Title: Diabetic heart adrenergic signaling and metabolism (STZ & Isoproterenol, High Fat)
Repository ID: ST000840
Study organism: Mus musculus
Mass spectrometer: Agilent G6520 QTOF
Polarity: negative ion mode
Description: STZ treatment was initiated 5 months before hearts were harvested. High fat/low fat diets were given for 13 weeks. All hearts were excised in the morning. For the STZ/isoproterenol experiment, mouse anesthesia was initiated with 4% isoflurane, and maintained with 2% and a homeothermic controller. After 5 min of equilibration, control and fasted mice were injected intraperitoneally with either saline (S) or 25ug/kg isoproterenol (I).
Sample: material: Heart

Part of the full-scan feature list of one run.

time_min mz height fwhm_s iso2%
19.21 391.572 1.5e4 13 -
19.21 265.043 8.1e3 12 -
19.21 1066.158 4.6e3 10 24
19.21 792.135 3.5e3 16 -
19.21 168.990 2.6e3 11 -
19.21 190.974 2.2e3 12 -
19.22 549.063 2.0e4 10 6
19.22 337.001 5.6e3 12 -
19.22 571.044 4.2e3 11 -
19.22 422.964 3.0e3 9 -
19.22 828.105 2.1e3 15 -
19.22 389.969 2.0e3 20 -
19.22 134.897 1.9e3 43 -
19.22 525.074 1.8e3 8 -
19.22 330.983 1.6e3 4 -
19.24 414.979 6.8e3 12 -
19.24 1096.170 3.2e3 9 20
19.26 289.034 1.5e5 13 2
19.26 579.074 8.5e3 10 8
19.26 367.011 5.8e3 10 18
19.26 316.982 3.9e3 15 -
19.26 601.054 2.1e3 8 -
19.26 374.996 1.8e3 12 -
19.27 444.987 4.8e3 13 24
19.27 346.993 4.2e3 13 -
19.27 160.963 1.8e3 16 -
19.29 199.001 5.7e3 17 -
19.29 145.015 2.9e3 8 -
19.29 452.977 2.3e3 9 -
19.29 348.990 2.0e3 7 -
19.30 686.101 4.2e3 11 -
19.32 664.118 4.5e4 10 7
19.35 387.001 5.9e3 8 -
19.35 686.098 4.1e3 13 -
19.35 356.991 3.8e3 10 -
19.39 252.915 5.8e3 11 -
19.39 309.102 4.5e3 10 -
19.39 348.908 2.1e3 9 -
19.40 176.898 1.6e3 11 -
19.42 263.005 2.4e3 28 -
19.42 174.949 1.8e3 12 -
19.45 330.897 1.8e3 8 -
19.47 118.943 4.9e3 14 -
19.54 455.098 6.5e3 13 6
19.59 198.955 6.8e3 11 -
19.60 288.948 1.8e4 7 10
19.60 366.926 7.0e3 11 16
19.60 287.950 4.5e3 5 -
19.60 270.938 3.3e3 9 -
19.60 348.918 1.8e3 10 -
19.60 365.927 1.7e3 9 -
19.60 197.957 1.6e3 9 -
19.69 292.892 4.8e3 18 18
19.69 364.890 2.9e3 15 -
19.74 200.986 1.7e3 11 -
19.82 360.074 2.6e3 12 -
19.82 384.009 2.5e3 14 -
19.84 361.075 1.9e4 12 -
19.84 502.011 1.9e4 11 12
19.84 368.039 1.7e4 13 3
19.84 579.988 7.1e3 11 -
19.84 134.048 5.0e3 13 -
19.84 708.137 2.5e3 8 -
19.85 346.057 3.8e5 12 2
19.85 693.119 2.2e4 8 6
19.85 424.033 1.1e4 12 -
19.85 404.015 9.3e3 14 77
19.85 561.979 4.7e3 11 23
19.85 428.045 2.5e3 12 -
19.85 425.033 2.4e3 11 -
19.85 639.953 2.1e3 8 23
19.85 426.013 1.8e3 9 -
19.87 715.100 5.5e3 10 10
19.87 211.000 3.0e3 13 -
19.87 450.032 2.9e3 13 -
19.87 263.006 2.9e3 18 -
20.05 558.065 2.4e3 137 -
20.12 312.906 1.8e3 16 -
20.13 112.938 4.8e3 10 -
20.15 165.019 2.1e3 9 -
20.17 121.030 2.9e3 8 -
20.20 174.951 3.9e3 18 -
20.22 312.905 2.2e3 38 -
20.32 234.922 5.8e3 57 -
20.48 232.925 3.7e4 98 -
20.50 310.903 3.6e3 48 -
20.53 286.913 1.3e4 98 -
20.53 210.932 3.5e3 116 -
20.53 364.890 3.1e3 49 -
20.55 174.956 2.1e3 84 -
20.56 214.914 3.0e3 115 -
20.58 208.935 7.4e3 101 -
20.58 288.911 5.8e3 51 -
20.63 233.925 6.2e3 51 -
20.81 400.005 2.6e3 16 -
20.83 384.033 2.2e4 16 -
20.83 725.109 9.5e3 12 10
20.83 420.010 5.7e3 16 -
20.83 747.089 3.7e3 11 -
20.83 441.998 2.2e3 18 -
